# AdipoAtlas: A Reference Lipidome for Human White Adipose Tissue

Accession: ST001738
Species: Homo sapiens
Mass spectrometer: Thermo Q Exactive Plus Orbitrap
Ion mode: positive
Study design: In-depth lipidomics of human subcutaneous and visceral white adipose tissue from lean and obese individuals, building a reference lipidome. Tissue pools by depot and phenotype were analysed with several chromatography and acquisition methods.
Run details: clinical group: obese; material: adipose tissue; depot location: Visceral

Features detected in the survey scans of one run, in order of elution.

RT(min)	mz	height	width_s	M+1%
1.45	239.085	1.1e6	10	-
1.46	376.175	1.4e6	16	-
1.48	163.075	2.9e6	13	-
1.48	246.243	6.5e5	11	21
1.49	282.206	6.4e5	19	-
1.50	261.110	1.1e6	12	-
1.50	294.861	6.3e5	11	55
1.51	239.128	2.3e6	13	-
1.51	441.788	1.4e6	16	56
1.52	251.162	1.1e6	10	-
1.52	175.148	9.9e5	18	-
1.53	125.986	1.5e6	38	-
1.54	193.159	2.0e6	17	13
1.55	214.095	5.8e5	27	-
1.56	300.101	3.3e6	25	13
1.57	211.169	1.9e6	19	15
1.57	219.095	1.3e6	11	13
1.57	214.084	6.6e5	12	-
1.59	308.028	2.0e6	21	14
1.60	299.121	3.5e6	12	20
1.60	149.023	2.5e6	15	10
1.60	239.164	6.5e5	30	17
1.65	229.199	4.8e6	17	-
1.65	273.254	1.2e6	18	17
1.67	214.084	5.7e5	11	-
1.68	268.188	6.6e5	16	-
1.69	266.152	1.7e6	17	-
1.69	386.132	1.6e6	12	20
1.69	402.106	1.0e6	13	-
1.69	409.208	5.4e5	27	-
1.70	273.060	5.9e5	13	-
1.73	235.190	1.7e6	11	14
1.74	271.063	1.7e6	13	19
1.74	246.170	5.6e5	15	-
1.75	103.956	1.3e6	73	-
1.77	335.100	6.2e5	23	16
1.77	357.956	5.9e5	16	-
1.78	319.126	1.1e6	22	15
1.78	342.202	9.0e5	22	20
1.78	252.217	8.3e5	11	-
1.80	199.189	1.9e6	848	-
1.81	214.085	5.8e5	16	-
1.84	264.085	7.2e5	13	-
1.86	263.081	4.2e6	13	-
1.87	100.076	6.1e6	12	-
1.87	225.196	2.9e6	12	-
1.87	196.170	1.9e6	13	12
1.87	167.013	1.2e6	62	-
1.88	330.192	6.4e5	10	-
1.89	149.023	2.0e6	7	-
1.89	223.096	1.2e6	12	-
1.89	314.117	9.9e5	21	17
1.92	226.123	2.8e6	13	18
1.94	223.096	1.2e6	3	19
1.96	102.092	2.8e6	6	-
1.96	177.055	2.4e6	17	-
1.96	149.023	2.2e6	9	-
1.98	384.772	1.0e6	25	-
1.99	255.157	2.4e6	12	-
1.99	330.192	7.1e5	13	-
2.00	240.051	6.2e5	12	-
2.01	125.986	1.5e6	19	-
2.01	214.084	6.1e5	13	-
2.02	328.177	6.0e5	8	-
2.03	249.206	2.3e6	12	-
2.03	418.243	2.2e6	20	25
2.03	308.126	1.0e6	17	-
2.04	100.076	5.5e6	10	-
2.04	233.175	5.1e6	12	15
2.04	299.183	1.7e6	13	16
2.04	322.259	9.8e5	13	20
2.04	356.218	4.5e6	22	20
2.04	249.185	7.3e5	19	-
2.05	102.092	2.0e6	2	-
2.05	330.193	9.7e5	7	-
2.06	172.141	2.1e6	13	6
2.06	311.160	9.7e5	19	-
2.07	349.116	4.6e6	20	17
2.07	269.113	1.3e6	21	-
2.07	119.086	6.3e5	3	-
2.08	329.184	1.1e6	18	-
2.09	251.000	8.5e5	13	-
2.09	214.084	6.2e5	7	-
2.09	252.997	5.6e5	14	-
2.10	439.219	1.0e6	9	24
2.10	119.086	1.2e6	2	-
2.11	327.008	5.6e6	15	12
2.11	331.002	1.7e6	15	13
2.11	125.986	1.6e6	7	-
2.12	214.095	6.0e5	15	-
2.15	149.023	9.6e5	20	-
2.16	158.027	6.0e6	3	-
2.17	343.295	1.4e6	11	22
2.17	339.154	6.2e5	14	-
2.17	217.162	5.5e5	18	17
2.18	158.027	5.4e6	5	-
2.18	365.277	5.7e5	10	-
2.18	135.080	5.7e5	5	-
2.19	119.086	2.5e6	5	-
2.20	286.201	5.5e5	15	19
